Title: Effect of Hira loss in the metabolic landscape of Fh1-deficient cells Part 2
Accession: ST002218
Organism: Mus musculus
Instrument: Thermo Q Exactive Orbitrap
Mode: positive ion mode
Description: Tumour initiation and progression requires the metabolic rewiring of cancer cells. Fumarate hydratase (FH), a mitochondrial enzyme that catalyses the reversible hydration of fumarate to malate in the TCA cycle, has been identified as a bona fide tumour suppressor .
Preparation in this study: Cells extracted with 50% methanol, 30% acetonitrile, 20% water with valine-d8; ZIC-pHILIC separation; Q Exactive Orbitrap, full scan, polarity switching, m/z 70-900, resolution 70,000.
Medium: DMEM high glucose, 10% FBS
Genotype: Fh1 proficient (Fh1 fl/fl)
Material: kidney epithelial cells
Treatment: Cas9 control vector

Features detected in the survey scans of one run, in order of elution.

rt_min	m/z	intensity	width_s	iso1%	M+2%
9.40	487.181	1.7e5	7	-	-
9.40	212.053	1.7e5	7	-	-
9.40	370.172	1.4e5	12	-	-
9.42	194.117	1.2e6	71	-	-
9.42	126.022	1.1e6	4	-	-
9.42	308.091	5.2e5	30	-	-
9.42	144.982	5.1e5	68	-	-
9.42	335.094	5.0e5	10	-	-
9.42	236.149	3.6e5	12	-	-
9.42	246.181	2.6e5	14	-	-
9.42	383.115	2.5e5	30	-	-
9.42	246.133	2.1e5	29	-	-
9.42	222.997	2.0e5	6	-	-
9.42	128.070	1.8e5	12	-	-
9.42	224.128	1.6e5	14	-	-
9.42	244.118	1.5e5	7	-	-
9.42	107.090	1.4e5	12	-	-
9.42	537.165	1.3e5	17	-	-
9.42	316.161	1.2e5	10	-	-
9.42	245.149	1.2e5	15	-	-
9.44	332.095	6.0e5	9	-	-
9.44	314.084	4.4e5	9	-	-
9.44	570.178	4.3e5	6	-	-
9.44	241.129	4.2e5	14	-	-
9.44	274.091	3.6e5	12	-	-
9.44	142.086	2.4e5	71	-	-
9.44	359.091	2.4e5	5	-	-
9.44	147.168	1.7e5	5	-	-
9.44	401.247	1.5e5	9	-	-
9.44	177.054	1.4e5	12	-	-
9.44	225.123	1.3e5	24	-	-
9.46	104.107	8.0e5	5	-	-
9.46	484.106	7.6e5	6	-	-
9.46	148.004	7.4e5	7	-	-
9.46	178.071	4.0e5	10	-	-
9.46	378.132	3.9e5	35	-	-
9.46	146.980	3.3e5	12	-	-
9.46	305.251	2.7e5	114	-	-
9.46	220.093	2.4e5	7	-	-
9.46	212.131	2.3e5	12	-	-
9.46	560.205	2.0e5	7	-	-
9.46	543.182	1.9e5	5	-	-
9.46	283.122	1.9e5	6	-	-
9.46	491.179	1.9e5	5	-	-
9.46	245.113	1.7e5	9	-	-
9.46	474.255	1.5e5	14	-	-
9.46	183.078	1.4e5	10	-	-
9.46	429.171	1.2e5	7	-	-
9.48	245.080	7.1e5	9	-	-
9.48	398.033	4.0e5	6	-	-
9.48	111.066	3.7e5	75	-	-
9.48	290.134	2.8e5	12	-	-
9.48	587.138	2.7e5	5	-	-
9.48	292.103	2.5e5	9	-	-
9.48	212.008	2.3e5	21	-	-
9.48	430.072	1.6e5	6	-	-
9.48	454.182	1.4e5	11	-	-
9.48	264.053	1.2e5	15	-	-
9.50	128.018	9.5e5	4	-	-
9.50	98.984	7.4e5	27	-	-
9.50	773.077	7.2e5	6	-	-
9.50	310.113	6.5e5	10	-	-
9.50	495.109	6.3e5	7	-	-
9.50	523.048	5.6e5	6	-	-
9.50	620.123	4.2e5	5	-	-
9.50	179.037	3.8e5	9	-	-
9.50	265.085	3.7e5	10	-	-
9.50	401.214	2.9e5	15	-	-
9.50	187.108	2.3e5	10	-	-
9.50	281.095	2.1e5	5	-	-
9.50	345.188	2.0e5	6	-	-
9.50	407.151	1.4e5	5	-	-
9.52	147.076	1.3e6	12	-	-
9.52	146.081	5.6e5	10	-	-
9.52	205.118	4.3e5	9	-	-
9.52	745.138	3.3e5	6	-	-
9.52	191.103	2.9e5	10	-	-
9.55	332.147	8.2e5	14	-	-
9.55	260.171	6.0e5	15	-	-
9.55	114.055	6.0e5	9	-	-
9.55	322.106	4.5e5	9	-	-
9.55	404.236	2.7e5	78	-	-
9.55	212.124	2.7e5	6	-	-
9.55	139.015	2.1e5	6	-	-
9.55	213.122	2.0e5	4	-	-
9.55	100.112	1.9e5	9	-	-
9.55	503.061	1.9e5	6	-	-
9.57	247.140	5.9e5	9	-	-
9.57	140.011	3.9e5	19	-	-
9.57	201.016	3.6e5	12	-	-
9.57	751.093	3.3e5	9	-	-
9.57	276.196	2.6e5	6	-	-
9.59	163.133	7.4e5	310	-	-
9.59	126.017	7.1e5	6	-	-
9.59	626.080	7.0e5	10	-	-
9.59	126.026	5.2e5	10	-	-
9.59	258.058	4.1e5	6	-	-
9.59	336.087	3.1e5	7	-	-
9.59	518.092	1.5e5	6	-	-
9.61	143.048	1.2e6	14	-	-
